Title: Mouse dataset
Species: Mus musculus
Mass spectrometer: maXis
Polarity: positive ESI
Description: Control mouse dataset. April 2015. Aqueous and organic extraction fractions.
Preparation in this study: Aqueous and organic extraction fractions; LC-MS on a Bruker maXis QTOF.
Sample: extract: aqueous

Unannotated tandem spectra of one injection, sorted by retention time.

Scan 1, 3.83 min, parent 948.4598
129.1021 / 11,
159.0743 / 7,
187.0705 / 8,
189.0879 / 6,
199.0706 / 6,
215.1057 / 6,
215.1396 / 6,
217.0782 / 8,
227.0667 / 28,
245.0742 / 26,
258.1073 / 9,
286.1040 / 6,
288.1173 / 19,
301.1490 / 17,
316.1129 / 100,
317.1161 / 12,
387.1501 / 66,
388.1530 / 11,
486.2163 / 7,
502.1773 / 6,
943.4187 / 6,
948.4698 / 15

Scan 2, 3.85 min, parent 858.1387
129.1016 / 64,
147.0747 / 30,
157.0618 / 53,
171.0766 / 36,
175.0698 / 34,
175.1163 / 58,
199.1065 / 57,
217.0804 / 40,
226.1205 / 27,
227.0996 / 77,
228.1007 / 28,
286.0995 / 100,
287.1137 / 26,
302.0960 / 29,
316.1162 / 51,
328.1501 / 26,
338.1338 / 30,
387.1452 / 65,
743.3525 / 27,
782.1030 / 30,
782.6229 / 27,
783.1284 / 25

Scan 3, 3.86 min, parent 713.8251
102.0559 / 19,
120.0791 / 45,
129.1029 / 100,
136.0745 / 31,
165.0513 / 25,
171.1487 / 18,
177.1008 / 19,
182.0814 / 35,
183.1464 / 20,
187.0735 / 17,
199.1441 / 19,
213.0860 / 27,
226.1190 / 32,
240.0992 / 16,
240.1355 / 20,
244.1289 / 20,
293.1134 / 42,
294.1128 / 16,
400.1826 / 15,
544.2106 / 15,
586.2443 / 21,
598.3048 / 20

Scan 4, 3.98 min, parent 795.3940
102.0535 / 26,
110.0707 / 35,
129.1006 / 100,
136.0737 / 33,
151.0336 / 19,
183.1465 / 24,
198.0873 / 19,
212.1017 / 36,
227.0648 / 25,
243.1507 / 18,
247.0997 / 19,
255.0686 / 18,
271.0603 / 22,
285.1578 / 18,
296.1270 / 18,
327.1273 / 38,
344.1555 / 71,
472.2370 / 18,
566.2556 / 18,
580.2546 / 40,
636.7979 / 22,
795.4010 / 33

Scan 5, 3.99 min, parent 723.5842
110.0701 / 91,
129.0658 / 41,
129.1009 / 94,
136.0741 / 43,
155.0812 / 94,
159.0723 / 40,
189.0673 / 50,
198.0880 / 48,
216.0981 / 100,
217.0855 / 44,
227.1021 / 47,
242.1119 / 39,
287.1332 / 52,
296.1431 / 40,
315.1465 / 42,
343.1425 / 54,
356.1053 / 68,
397.1876 / 47,
454.1803 / 40,
475.1542 / 53,
530.2133 / 47,
622.0276 / 41

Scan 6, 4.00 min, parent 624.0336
331.9533 / 1,
351.9583 / 1,
393.9690 / 3,
413.9765 / 2,
415.9730 / 2,
455.9849 / 3,
475.9930 / 3,
477.9888 / 5,
540.0049 / 13,
541.0071 / 2,
558.0134 / 5,
622.0287 / 100,
624.0328 / 2

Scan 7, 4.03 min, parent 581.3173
110.0700 / 27,
120.0806 / 23,
127.0873 / 44,
129.1022 / 46,
136.0747 / 60,
143.1176 / 28,
155.0806 / 100,
185.1637 / 66,
189.0876 / 17,
204.1320 / 44,
213.1567 / 19,
217.1332 / 23,
227.1040 / 20,
274.1512 / 20,
302.1501 / 30,
315.1706 / 21,
369.2169 / 19,
373.1898 / 22,
430.2392 / 40,
484.3255 / 21,
578.8159 / 21,
579.8096 / 21

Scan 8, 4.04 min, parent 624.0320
289.9442 / 1,
331.9531 / 2,
393.9676 / 2,
413.9775 / 2,
415.9700 / 2,
455.9856 / 2,
475.9918 / 3,
477.9885 / 5,
540.0051 / 12,
541.0055 / 1,
558.0151 / 3,
622.0282 / 100,
624.0308 / 2

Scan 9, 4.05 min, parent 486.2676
110.0719 / 96,
129.0999 / 62,
132.1044 / 31,
138.0667 / 30,
166.0974 / 30,
176.0776 / 33,
178.1348 / 28,
185.1631 / 96,
213.1574 / 27,
220.1198 / 30,
221.1018 / 100,
239.1118 / 69,
248.1111 / 52,
249.0957 / 86,
251.1470 / 28,
266.1256 / 83,
267.1251 / 47,
341.2164 / 31,
344.1714 / 31,
349.6991 / 30,
350.1432 / 27,
351.1392 / 36

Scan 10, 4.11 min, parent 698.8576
110.0706 / 100,
120.0800 / 22,
129.1013 / 45,
132.1013 / 16,
136.0724 / 14,
168.1096 / 13,
169.1330 / 12,
207.1110 / 13,
209.1029 / 18,
221.1037 / 12,
228.1307 / 13,
240.0932 / 16,
255.0617 / 18,
338.1431 / 13,
371.1156 / 13,
371.1731 / 16,
466.2343 / 13,
518.2360 / 13,
617.3351 / 15,
654.6016 / 14,
659.3147 / 16,
698.8527 / 24

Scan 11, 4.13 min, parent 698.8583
84.0800 / 27,
110.0711 / 100,
120.0825 / 33,
129.1012 / 96,
159.0892 / 35,
173.0871 / 51,
185.1259 / 27,
217.0764 / 33,
235.1179 / 29,
255.0598 / 30,
268.1674 / 31,
276.1416 / 31,
276.1726 / 28,
277.1312 / 38,
285.1305 / 27,
320.1356 / 30,
338.1459 / 47,
475.2348 / 26,
512.2479 / 29,
664.3135 / 26,
669.2865 / 27,
698.8683 / 28

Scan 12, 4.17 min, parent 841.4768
101.0720 / 31,
120.0800 / 17,
127.0816 / 21,
143.1193 / 17,
186.0791 / 18,
213.0910 / 20,
255.0621 / 34,
257.1542 / 20,
261.1330 / 24,
279.1327 / 26,
292.1017 / 18,
323.2052 / 25,
342.1775 / 18,
351.2015 / 36,
352.2001 / 19,
555.2085 / 17,
563.3568 / 21,
629.3250 / 100,
630.3202 / 25,
631.3311 / 18,
722.3254 / 21,
841.4714 / 24

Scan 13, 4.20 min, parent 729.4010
129.1013 / 33,
197.1272 / 26,
199.1061 / 32,
202.1158 / 26,
226.1158 / 31,
238.1309 / 23,
256.1250 / 28,
311.1718 / 28,
314.1292 / 61,
329.1890 / 25,
355.1933 / 72,
356.2090 / 28,
385.2115 / 24,
413.1979 / 40,
414.2035 / 35,
426.2375 / 26,
426.2718 / 41,
454.2627 / 54,
525.2986 / 35,
544.2985 / 55,
545.3030 / 47,
729.3914 / 100

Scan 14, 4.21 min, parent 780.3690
110.0712 / 54,
120.0830 / 23,
129.0657 / 36,
133.0596 / 100,
147.0781 / 19,
155.0813 / 44,
159.0757 / 20,
189.0685 / 18,
198.0851 / 48,
200.1053 / 31,
216.0976 / 71,
230.1133 / 24,
233.1227 / 24,
269.1197 / 19,
272.1091 / 20,
287.1351 / 19,
309.1188 / 19,
343.1410 / 19,
344.1599 / 29,
415.1865 / 21,
455.1828 / 25,
722.3311 / 18

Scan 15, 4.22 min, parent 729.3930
130.0491 / 23,
157.1306 / 28,
213.1268 / 23,
245.1017 / 24,
256.1286 / 43,
257.1330 / 39,
282.1569 / 25,
292.1288 / 26,
314.1316 / 88,
327.1985 / 54,
329.2224 / 23,
342.2022 / 25,
355.1961 / 100,
356.1970 / 59,
413.1984 / 49,
426.2527 / 38,
454.2647 / 55,
525.2977 / 32,
544.2932 / 60,
580.2517 / 32,
630.3189 / 28,
729.3939 / 82

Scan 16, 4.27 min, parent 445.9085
110.0736 / 17,
120.0788 / 60,
121.0852 / 21,
129.1019 / 100,
144.0621 / 35,
175.0861 / 16,
187.0969 / 19,
189.0839 / 25,
209.0937 / 19,
213.1595 / 19,
226.1169 / 51,
231.1428 / 20,
240.1362 / 30,
243.1488 / 21,
249.1314 / 19,
255.0606 / 19,
258.1524 / 18,
259.1365 / 23,
261.0834 / 18,
271.0559 / 20,
283.1333 / 20,
377.2194 / 20

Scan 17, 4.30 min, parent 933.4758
101.0740 / 19,
199.1081 / 18,
226.1554 / 16,
227.1074 / 19,
245.0922 / 19,
280.0928 / 16,
348.0648 / 18,
456.2040 / 16,
472.2233 / 14,
479.9920 / 14,
498.1465 / 20,
536.1851 / 14,
584.2931 / 14,
608.3143 / 15,
650.3013 / 14,
739.7867 / 16,
746.8771 / 16,
755.0702 / 14,
931.4677 / 19,
931.7393 / 14,
931.8212 / 18,
933.4799 / 100

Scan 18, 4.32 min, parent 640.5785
120.0791 / 44,
129.1017 / 61,
136.0725 / 30,
157.1338 / 97,
169.1276 / 26,
182.1311 / 27,
183.1466 / 52,
185.1282 / 85,
188.0758 / 24,
207.0645 / 27,
213.0857 / 26,
302.1507 / 100,
303.1468 / 32,
337.1480 / 30,
357.2108 / 26,
401.1823 / 26,
493.7240 / 30,
494.2940 / 26,
544.2308 / 29,
566.2853 / 29,
568.2513 / 27,
602.0308 / 39

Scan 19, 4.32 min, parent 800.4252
110.0714 / 24,
136.0733 / 43,
171.1134 / 19,
173.1244 / 23,
199.1087 / 23,
226.1136 / 22,
227.1026 / 21,
256.1276 / 27,
277.1423 / 22,
327.2018 / 97,
353.2324 / 18,
355.1982 / 64,
398.2427 / 43,
426.2353 / 36,
432.2209 / 23,
525.2912 / 43,
570.3018 / 20,
596.3350 / 33,
630.3204 / 100,
631.3226 / 46,
632.3309 / 23,
800.4336 / 48

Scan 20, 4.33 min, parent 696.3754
110.0689 / 100,
115.0880 / 37,
129.1007 / 60,
136.0748 / 39,
169.0950 / 38,
183.1460 / 32,
198.1213 / 33,
199.1821 / 40,
201.1167 / 40,
209.1677 / 33,
215.1332 / 43,
226.1165 / 46,
227.1751 / 43,
266.1521 / 43,
338.1452 / 31,
340.1707 / 48,
454.2269 / 37,
455.2262 / 55,
471.2526 / 40,
472.2634 / 32,
482.2283 / 34,
582.2971 / 36

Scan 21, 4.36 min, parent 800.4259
110.0723 / 43,
129.1029 / 48,
136.0736 / 52,
147.0719 / 32,
171.1130 / 34,
199.1072 / 79,
238.1162 / 34,
327.1976 / 55,
329.1834 / 43,
355.1949 / 100,
356.1965 / 45,
398.2390 / 37,
426.2351 / 59,
427.2370 / 48,
497.3024 / 36,
525.2985 / 57,
594.3312 / 35,
596.3358 / 32,
630.3212 / 87,
631.3193 / 56,
632.3154 / 39,
800.4164 / 48

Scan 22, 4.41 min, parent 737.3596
110.0708 / 45,
129.1034 / 40,
136.0754 / 76,
156.0779 / 42,
181.0599 / 24,
183.1130 / 30,
199.1068 / 26,
226.1513 / 31,
227.1015 / 100,
228.1330 / 26,
244.1287 / 30,
257.1218 / 36,
330.1618 / 22,
354.1756 / 36,
423.2128 / 30,
455.2233 / 28,
455.7135 / 28,
465.1980 / 27,
465.2731 / 25,
528.2623 / 22,
549.9501 / 23,
683.3263 / 26

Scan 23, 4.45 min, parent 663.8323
110.0701 / 43,
120.0809 / 25,
129.1015 / 80,
136.0785 / 24,
141.0662 / 37,
187.1411 / 42,
199.1072 / 89,
201.1174 / 25,
227.1008 / 100,
228.1024 / 23,
239.1173 / 24,
240.1268 / 26,
246.1391 / 25,
259.0949 / 24,
266.1238 / 28,
283.1673 / 26,
349.1595 / 27,
380.2023 / 26,
392.1764 / 28,
609.3113 / 29,
622.0237 / 40,
663.8328 / 45

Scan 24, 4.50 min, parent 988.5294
129.1005 / 33,
130.0477 / 23,
138.0625 / 23,
147.0775 / 100,
183.1473 / 46,
211.1403 / 77,
226.1162 / 47,
246.1439 / 34,
283.1391 / 23,
310.2133 / 27,
331.0869 / 26,
340.1724 / 30,
355.1617 / 27,
456.2798 / 89,
457.2874 / 24,
468.2616 / 43,
483.2213 / 31,
486.1730 / 26,
551.3550 / 33,
551.3794 / 26,
552.3673 / 24,
582.2908 / 41

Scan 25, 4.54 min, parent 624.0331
331.9526 / 2,
351.9593 / 1,
393.9698 / 3,
413.9765 / 2,
415.9727 / 2,
455.9858 / 3,
475.9920 / 3,
477.9884 / 4,
540.0044 / 12,
541.0068 / 1,
558.0151 / 5,
622.0293 / 100,
624.0321 / 2

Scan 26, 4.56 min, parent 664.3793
129.1019 / 20,
147.1138 / 23,
159.0769 / 18,
171.1098 / 38,
187.1421 / 17,
198.0787 / 18,
199.1065 / 24,
199.1784 / 100,
201.1200 / 21,
212.1068 / 20,
227.1743 / 47,
229.0914 / 25,
260.1957 / 17,
284.1959 / 32,
300.1519 / 48,
373.1582 / 17,
385.2405 / 28,
413.2378 / 17,
488.2757 / 23,
515.2573 / 20,
622.0228 / 25,
664.3807 / 20

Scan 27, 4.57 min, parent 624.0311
331.9540 / 2,
393.9697 / 3,
413.9756 / 2,
415.9726 / 2,
455.9872 / 2,
457.9840 / 1,
475.9931 / 3,
477.9887 / 5,
540.0058 / 13,
541.0087 / 2,
558.0154 / 5,
622.0286 / 100,
624.0317 / 3

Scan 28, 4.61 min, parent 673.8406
102.0565 / 16,
110.0722 / 13,
129.1010 / 11,
132.1011 / 13,
173.1275 / 100,
201.1204 / 53,
202.1242 / 13,
216.0975 / 12,
229.1155 / 12,
242.1478 / 19,
243.1285 / 16,
244.1324 / 12,
284.1946 / 17,
298.1436 / 13,
314.2090 / 13,
331.1292 / 10,
374.2061 / 10,
399.1912 / 11,
400.1977 / 12,
405.1837 / 15,
531.2311 / 12,
644.3129 / 10

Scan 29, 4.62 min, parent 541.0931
120.0828 / 17,
129.0998 / 15,
130.0536 / 13,
130.1013 / 12,
136.0736 / 19,
143.1205 / 27,
155.0747 / 10,
159.0940 / 15,
195.1203 / 19,
195.1460 / 14,
235.1176 / 25,
271.0608 / 17,
293.0407 / 100,
293.1210 / 16,
294.0439 / 16,
295.0461 / 10,
342.1362 / 12,
453.1192 / 12,
455.0974 / 15,
458.6603 / 11,
497.1002 / 11,
541.0954 / 37

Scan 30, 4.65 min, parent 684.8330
120.0789 / 19,
129.1045 / 23,
130.0663 / 25,
136.0740 / 30,
173.1279 / 47,
174.1255 / 28,
183.1154 / 26,
185.0979 / 23,
201.1218 / 32,
224.1117 / 20,
240.1234 / 18,
243.1343 / 26,
272.0659 / 21,
381.2074 / 22,
539.7766 / 18,
545.3209 / 18,
566.8235 / 19,
599.3855 / 19,
602.0316 / 27,
622.0242 / 100,
623.0350 / 22,
680.5738 / 21

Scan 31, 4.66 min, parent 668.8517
110.0716 / 36,
120.0822 / 60,
129.1019 / 80,
136.0750 / 65,
155.0789 / 41,
157.1324 / 51,
159.0897 / 37,
161.0797 / 34,
170.0557 / 34,
173.1254 / 42,
185.1281 / 92,
188.0705 / 37,
189.0689 / 32,
199.1079 / 42,
201.1247 / 39,
228.1343 / 40,
244.1270 / 36,
298.2101 / 79,
302.1485 / 100,
456.2726 / 35,
532.2834 / 36,
622.0334 / 72

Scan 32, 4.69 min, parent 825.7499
101.0723 / 7,
102.0577 / 12,
110.0711 / 10,
131.1177 / 18,
171.1476 / 10,
183.1131 / 10,
185.0929 / 12,
200.1312 / 8,
207.0603 / 7,
208.0966 / 10,
214.1206 / 9,
214.1548 / 16,
225.1202 / 19,
228.1340 / 15,
242.1497 / 100,
243.1542 / 19,
341.2177 / 23,
342.2209 / 9,
440.2862 / 9,
573.3324 / 8,
701.3935 / 7,
739.3253 / 8

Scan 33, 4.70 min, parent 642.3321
110.0729 / 46,
127.0873 / 46,
159.0868 / 49,
183.0743 / 39,
185.1283 / 50,
186.0955 / 51,
199.1061 / 63,
201.1252 / 48,
227.1026 / 47,
229.1465 / 40,
235.1097 / 39,
239.1054 / 44,
283.6967 / 38,
349.1113 / 38,
354.3056 / 37,
356.1397 / 100,
513.3050 / 42,
547.9264 / 42,
550.2734 / 65,
550.7800 / 58,
583.0142 / 38,
602.0215 / 45

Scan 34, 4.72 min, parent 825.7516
101.0689 / 16,
110.0695 / 17,
120.0784 / 22,
143.1156 / 18,
199.1079 / 24,
215.1380 / 29,
225.1251 / 15,
230.1120 / 15,
231.1647 / 16,
242.1481 / 100,
243.1483 / 16,
245.1181 / 17,
341.2218 / 29,
444.2940 / 19,
445.2901 / 16,
573.3599 / 19,
596.3143 / 16,
657.5907 / 18,
697.9777 / 20,
701.3804 / 15,
724.3808 / 19,
823.9236 / 20

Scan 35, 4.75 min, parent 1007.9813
129.1004 / 26,
141.0994 / 12,
179.1727 / 9,
199.1069 / 13,
200.1091 / 9,
204.0870 / 11,
216.0977 / 11,
227.1037 / 19,
242.1836 / 10,
277.1162 / 10,
278.1129 / 11,
294.1186 / 9,
348.1674 / 11,
392.1807 / 100,
393.1822 / 9,
456.2745 / 9,
463.2199 / 26,
565.7673 / 10,
597.2667 / 9,
759.7368 / 10,
815.8330 / 9,
962.4787 / 12

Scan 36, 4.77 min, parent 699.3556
110.0697 / 25,
120.0785 / 20,
129.0992 / 31,
158.0904 / 44,
159.0922 / 26,
174.1311 / 19,
186.0868 / 100,
199.1084 / 25,
227.0992 / 24,
229.1522 / 17,
239.1194 / 23,
240.1321 / 41,
264.1344 / 19,
281.1600 / 18,
282.1429 / 20,
299.1692 / 30,
300.1691 / 26,
356.1399 / 21,
404.1921 / 45,
427.2185 / 18,
455.2256 / 25,
639.0125 / 23

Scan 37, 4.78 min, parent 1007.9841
120.0801 / 29,
173.1267 / 22,
185.0922 / 28,
199.1028 / 28,
213.0869 / 27,
226.1187 / 23,
227.1052 / 26,
243.1415 / 25,
263.1327 / 25,
277.1226 / 43,
297.1523 / 21,
354.1719 / 30,
391.1935 / 24,
392.1824 / 100,
394.1855 / 28,
484.3009 / 21,
533.1985 / 21,
589.2491 / 23,
677.3972 / 25,
789.3347 / 22,
953.4608 / 21,
974.1401 / 24

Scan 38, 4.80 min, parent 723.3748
159.1113 / 24,
173.1278 / 34,
187.1077 / 79,
217.0815 / 21,
226.0807 / 50,
242.1487 / 31,
243.1117 / 42,
243.1308 / 46,
260.1577 / 32,
282.1805 / 100,
300.1909 / 52,
337.1171 / 22,
339.1646 / 43,
357.1749 / 32,
374.2029 / 25,
385.2775 / 22,
400.1436 / 23,
413.2681 / 23,
468.2056 / 20,
486.2182 / 31,
513.2252 / 24,
528.3022 / 21

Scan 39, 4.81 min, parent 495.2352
110.0702 / 18,
128.1060 / 26,
159.1101 / 22,
173.1275 / 100,
185.0220 / 28,
187.1110 / 17,
198.1348 / 19,
201.1198 / 20,
242.1447 / 35,
278.0763 / 17,
281.0764 / 24,
316.1125 / 18,
357.1766 / 23,
371.1611 / 25,
422.6590 / 23,
434.1279 / 32,
441.1869 / 24,
448.1696 / 20,
452.1465 / 37,
453.1559 / 20,
467.1501 / 19,
493.2170 / 22

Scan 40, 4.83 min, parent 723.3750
132.0753 / 51,
169.0955 / 54,
173.1275 / 69,
187.1068 / 46,
199.1810 / 31,
201.1203 / 44,
217.0813 / 33,
226.0816 / 39,
242.1524 / 52,
243.1288 / 77,
260.1571 / 34,
282.1796 / 100,
298.1372 / 38,
300.1885 / 78,
337.1075 / 36,
339.1705 / 73,
342.2014 / 31,
357.1761 / 46,
385.2803 / 38,
413.2718 / 35,
503.2447 / 35,
528.2944 / 36

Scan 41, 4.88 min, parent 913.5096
129.1010 / 32,
157.0926 / 21,
185.1296 / 35,
199.1044 / 22,
213.0893 / 20,
238.1165 / 19,
272.1249 / 19,
284.1969 / 26,
327.2039 / 32,
355.1967 / 75,
426.2308 / 29,
459.1829 / 29,
500.2542 / 18,
539.3167 / 33,
630.3242 / 100,
631.3196 / 48,
638.3813 / 45,
639.3914 / 20,
709.4247 / 30,
881.7044 / 20,
905.4231 / 19,
913.5042 / 56

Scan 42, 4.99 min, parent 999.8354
101.0698 / 35,
110.0698 / 36,
129.1035 / 64,
157.0936 / 37,
199.1806 / 38,
226.1181 / 38,
227.1749 / 51,
243.1333 / 45,
330.1428 / 55,
355.1542 / 58,
444.2207 / 40,
484.2172 / 46,
561.8538 / 43,
596.8698 / 100,
597.3719 / 42,
597.8685 / 43,
644.2960 / 35,
653.9080 / 72,
654.3829 / 36,
702.3008 / 80,
703.3032 / 34,
990.3804 / 67

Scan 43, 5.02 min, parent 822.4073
110.0704 / 14,
129.1007 / 15,
146.0641 / 24,
174.0564 / 40,
199.1092 / 15,
226.1212 / 18,
227.1014 / 18,
240.1327 / 14,
245.0766 / 23,
279.1341 / 29,
303.1023 / 29,
334.1924 / 15,
418.1288 / 29,
418.2224 / 16,
457.7520 / 26,
472.2125 / 15,
568.2573 / 16,
600.2351 / 14,
663.3365 / 26,
776.4398 / 23,
801.8948 / 14,
822.4020 / 100

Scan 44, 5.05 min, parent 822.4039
129.1010 / 37,
136.0751 / 24,
167.0830 / 27,
171.1085 / 25,
187.1403 / 24,
199.1099 / 28,
213.0863 / 27,
245.0722 / 26,
279.1323 / 39,
298.1320 / 25,
323.2050 / 30,
339.2060 / 27,
366.1635 / 24,
418.1279 / 34,
439.1860 / 25,
457.2415 / 25,
549.7962 / 25,
564.2557 / 33,
663.3223 / 36,
712.3740 / 30,
819.4872 / 40,
822.4063 / 100

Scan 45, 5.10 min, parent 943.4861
120.0833 / 8,
129.1018 / 8,
197.1281 / 7,
199.1068 / 15,
202.1357 / 7,
227.1009 / 33,
228.1307 / 7,
259.0915 / 8,
277.0982 / 8,
356.1410 / 7,
374.1536 / 100,
374.2088 / 7,
375.1602 / 22,
376.1598 / 10,
439.3593 / 7,
487.2361 / 10,
643.9853 / 7,
738.3372 / 7,
775.3961 / 7,
781.7544 / 9,
800.9097 / 11,
864.9549 / 9

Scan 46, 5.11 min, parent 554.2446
110.0728 / 7,
120.0823 / 17,
129.1026 / 7,
169.1365 / 6,
200.1402 / 6,
209.1028 / 10,
254.1424 / 6,
306.0538 / 6,
370.1692 / 7,
373.1772 / 7,
378.2193 / 8,
401.1487 / 6,
422.1278 / 7,
464.9043 / 7,
484.6998 / 8,
500.2018 / 7,
501.2280 / 10,
518.2206 / 20,
535.2641 / 7,
536.2371 / 46,
537.2338 / 19,
554.2435 / 100

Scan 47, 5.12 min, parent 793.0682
110.0731 / 21,
159.1121 / 44,
169.0926 / 21,
173.1266 / 34,
187.1066 / 89,
199.0658 / 20,
199.1811 / 36,
201.1210 / 73,
213.1593 / 38,
229.1167 / 41,
282.1793 / 100,
300.1891 / 38,
322.1879 / 20,
342.1996 / 33,
413.2755 / 19,
429.2342 / 19,
555.2397 / 21,
558.3124 / 25,
575.3448 / 21,
652.8300 / 21,
731.7166 / 19,
773.9046 / 22

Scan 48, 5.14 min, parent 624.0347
331.9545 / 1,
351.9603 / 1,
393.9699 / 3,
413.9763 / 2,
415.9721 / 2,
455.9854 / 3,
475.9933 / 3,
477.9891 / 4,
478.9884 / 1,
540.0044 / 14,
541.0065 / 2,
558.0147 / 4,
622.0287 / 100,
624.0318 / 2

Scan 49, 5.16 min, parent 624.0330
331.9526 / 2,
351.9585 / 1,
393.9685 / 3,
413.9758 / 2,
415.9723 / 2,
455.9865 / 2,
475.9920 / 3,
477.9877 / 5,
540.0049 / 12,
541.0067 / 2,
558.0157 / 4,
622.0289 / 100,
624.0307 / 2

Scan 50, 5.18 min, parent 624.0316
289.9428 / 1,
331.9532 / 1,
351.9595 / 1,
393.9704 / 3,
413.9764 / 2,
415.9708 / 1,
455.9860 / 3,
475.9909 / 3,
477.9890 / 5,
540.0054 / 11,
541.0091 / 2,
558.0165 / 5,
622.0283 / 100,
624.0310 / 3

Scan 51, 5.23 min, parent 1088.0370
138.0567 / 21,
169.1335 / 51,
185.1655 / 25,
197.1279 / 100,
198.1311 / 23,
214.1590 / 23,
240.1305 / 22,
245.1283 / 28,
296.1970 / 42,
297.1902 / 28,
323.2083 / 26,
351.2011 / 32,
355.1832 / 25,
385.2421 / 75,
386.2495 / 38,
441.2007 / 27,
560.2678 / 30,
563.3535 / 81,
564.3550 / 40,
565.3531 / 21,
1009.5573 / 30,
1015.4644 / 21

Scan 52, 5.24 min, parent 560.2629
126.0204 / 12,
172.0730 / 8,
186.1244 / 16,
223.0662 / 9,
260.0970 / 8,
309.0272 / 9,
342.7078 / 8,
399.1142 / 9,
411.4380 / 9,
424.6993 / 9,
453.1580 / 8,
486.2187 / 9,
509.3533 / 9,
512.2307 / 9,
522.2443 / 9,
524.2360 / 17,
548.2711 / 8,
551.2155 / 9,
556.2388 / 12,
558.2491 / 17,
558.2621 / 19,
560.2570 / 100

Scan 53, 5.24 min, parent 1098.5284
185.1658 / 23,
197.1294 / 23,
200.1372 / 20,
217.1287 / 24,
226.1161 / 26,
230.1121 / 19,
351.2012 / 43,
354.1785 / 30,
360.1710 / 23,
442.2464 / 21,
560.2624 / 20,
563.3519 / 21,
647.3182 / 25,
666.3551 / 21,
726.3534 / 21,
899.3788 / 20,
992.4579 / 73,
992.9558 / 100,
993.4606 / 69,
993.9368 / 20,
1089.5334 / 23,
1098.5215 / 27

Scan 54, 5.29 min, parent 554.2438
110.0728 / 6,
129.0975 / 6,
184.0809 / 6,
187.1067 / 6,
189.1841 / 4,
272.0986 / 4,
325.1518 / 4,
337.1800 / 4,
356.1943 / 5,
361.2404 / 4,
365.0636 / 4,
379.6717 / 4,
410.1915 / 5,
516.2007 / 5,
518.2255 / 13,
519.2285 / 5,
534.2133 / 8,
536.2335 / 23,
537.2311 / 5,
538.2395 / 6,
552.2291 / 36,
554.2407 / 100

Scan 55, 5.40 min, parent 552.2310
126.0183 / 10,
129.1042 / 10,
136.0748 / 14,
144.0423 / 10,
173.0561 / 10,
195.1210 / 11,
200.0614 / 9,
201.1156 / 11,
229.1146 / 9,
320.1000 / 10,
335.1422 / 9,
344.9370 / 10,
394.0889 / 9,
421.6823 / 9,
422.2056 / 10,
424.8063 / 11,
514.1895 / 9,
534.2025 / 16,
535.2073 / 10,
535.2369 / 16,
536.2292 / 22,
552.2316 / 100

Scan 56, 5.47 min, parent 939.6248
104.0541 / 26,
120.0772 / 25,
129.1018 / 39,
136.0764 / 21,
149.0727 / 41,
186.1237 / 35,
187.1426 / 57,
201.1204 / 21,
215.1393 / 32,
229.1135 / 25,
243.1347 / 22,
260.1055 / 100,
300.1173 / 22,
344.1791 / 25,
358.1598 / 25,
373.1870 / 33,
383.1551 / 19,
531.3205 / 19,
668.8945 / 19,
675.3815 / 33,
796.9581 / 20,
917.9128 / 19

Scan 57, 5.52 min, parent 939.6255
120.0800 / 27,
129.1011 / 100,
183.1097 / 24,
185.0911 / 41,
186.1231 / 24,
187.1424 / 56,
215.1391 / 38,
226.1200 / 26,
240.1325 / 28,
260.1062 / 91,
300.1208 / 41,
341.1725 / 24,
344.1790 / 28,
373.1850 / 51,
383.1577 / 34,
520.2518 / 27,
539.2819 / 26,
668.9022 / 26,
732.9482 / 26,
733.4465 / 41,
797.4639 / 28,
894.5201 / 32

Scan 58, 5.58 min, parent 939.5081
102.0570 / 28,
110.0708 / 39,
129.1010 / 100,
185.0912 / 32,
187.1433 / 62,
201.1216 / 35,
215.1375 / 35,
226.1110 / 30,
229.1185 / 42,
232.1103 / 29,
260.1066 / 89,
286.1047 / 39,
344.1801 / 33,
373.1862 / 56,
602.3384 / 38,
629.3650 / 29,
630.3477 / 27,
796.9818 / 42,
797.4762 / 28,
834.9582 / 31,
891.0845 / 27,
936.4218 / 27

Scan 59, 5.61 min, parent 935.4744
110.0684 / 10,
129.1012 / 19,
136.0771 / 8,
159.0900 / 9,
197.1263 / 8,
201.1271 / 8,
227.1000 / 16,
259.0908 / 10,
260.1003 / 9,
272.1659 / 8,
315.1647 / 8,
356.1414 / 10,
374.1544 / 100,
375.1550 / 20,
447.2243 / 7,
453.8014 / 7,
487.2369 / 7,
561.2590 / 8,
583.2476 / 9,
604.3793 / 7,
809.4393 / 13,
893.4321 / 9

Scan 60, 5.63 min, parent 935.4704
129.1031 / 34,
155.0820 / 17,
169.0950 / 19,
199.1079 / 19,
213.0918 / 18,
226.1155 / 17,
227.1043 / 53,
259.0974 / 25,
260.1072 / 20,
354.1605 / 14,
373.1868 / 15,
374.1535 / 100,
375.1626 / 36,
408.1865 / 15,
411.2042 / 15,
411.2368 / 15,
493.2811 / 17,
503.1784 / 14,
521.2577 / 14,
608.3158 / 14,
608.8067 / 26,
794.4180 / 16

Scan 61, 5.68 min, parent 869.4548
110.0726 / 45,
120.0774 / 33,
129.1015 / 56,
130.0977 / 28,
136.0732 / 48,
153.1296 / 48,
159.0875 / 41,
171.1149 / 28,
171.1354 / 29,
231.1397 / 35,
248.1680 / 43,
260.1055 / 30,
284.1645 / 30,
285.1364 / 27,
299.1701 / 100,
394.2030 / 26,
416.1947 / 27,
451.2311 / 28,
540.3727 / 33,
622.0431 / 26,
747.8956 / 28,
748.3854 / 33

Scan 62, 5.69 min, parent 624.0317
290.9244 / 1,
331.9543 / 2,
351.9571 / 1,
393.9704 / 3,
413.9760 / 2,
415.9699 / 2,
455.9864 / 3,
475.9904 / 3,
477.9889 / 4,
540.0045 / 13,
541.0073 / 2,
558.0159 / 5,
622.0286 / 100,
624.0288 / 3

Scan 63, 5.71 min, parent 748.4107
110.0715 / 19,
120.0821 / 32,
126.0227 / 17,
129.1006 / 100,
130.0658 / 15,
136.0721 / 18,
181.0944 / 15,
199.0728 / 16,
211.1503 / 17,
226.1254 / 21,
233.1651 / 15,
242.1328 / 20,
260.1071 / 23,
284.1227 / 22,
300.1279 / 28,
337.1643 / 16,
424.1908 / 18,
502.2682 / 18,
643.3564 / 15,
644.3514 / 23,
707.8816 / 22,
739.8895 / 20
